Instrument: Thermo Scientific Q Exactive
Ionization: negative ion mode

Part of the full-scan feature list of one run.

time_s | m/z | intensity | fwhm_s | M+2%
872 | 144.975 | 1.2e5 | 7 | -
872 | 302.947 | 1.2e5 | 7 | -
872 | 237.953 | 1.1e5 | 6 | -
872 | 157.087 | 1.0e5 | 19 | -
872 | 116.968 | 9.2e4 | 6 | -
872 | 156.944 | 8.0e4 | 4 | -
872 | 310.935 | 7.3e4 | 6 | -
872 | 188.939 | 6.4e4 | 6 | -
872 | 196.902 | 6.0e4 | 7 | -
872 | 208.020 | 5.2e4 | 7 | -
872 | 376.963 | 5.2e4 | 7 | -
872 | 134.973 | 5.1e4 | 6 | -
872 | 368.919 | 4.8e4 | 6 | -
874 | 278.986 | 3.9e5 | 10 | -
874 | 344.958 | 2.8e5 | 8 | -
874 | 232.979 | 2.6e5 | 6 | -
874 | 299.006 | 2.3e5 | 18 | -
874 | 156.001 | 2.0e5 | 30 | -
874 | 258.986 | 1.5e5 | 10 | -
874 | 232.924 | 1.4e5 | 4 | -
874 | 162.960 | 1.3e5 | 6 | -
874 | 322.995 | 1.1e5 | 8 | -
874 | 384.950 | 9.6e4 | 7 | -
874 | 235.953 | 8.3e4 | 4 | -
874 | 466.953 | 7.9e4 | 6 | -
874 | 300.991 | 7.3e4 | 7 | -
874 | 156.028 | 6.7e4 | 11 | -
874 | 155.947 | 6.1e4 | 6 | -
874 | 365.031 | 5.8e4 | 10 | -
874 | 392.938 | 5.6e4 | 8 | -
874 | 556.943 | 4.2e4 | 6 | -
874 | 122.025 | 4.1e4 | 10 | -
875 | 426.961 | 2.4e5 | 10 | -
875 | 352.945 | 2.3e5 | 8 | -
875 | 235.181 | 1.3e5 | 7 | -
875 | 103.956 | 9.8e4 | 7 | -
875 | 451.983 | 8.3e4 | 11 | -
875 | 176.044 | 7.1e4 | 13 | -
875 | 197.993 | 7.1e4 | 7 | -
875 | 568.984 | 6.8e4 | 8 | -
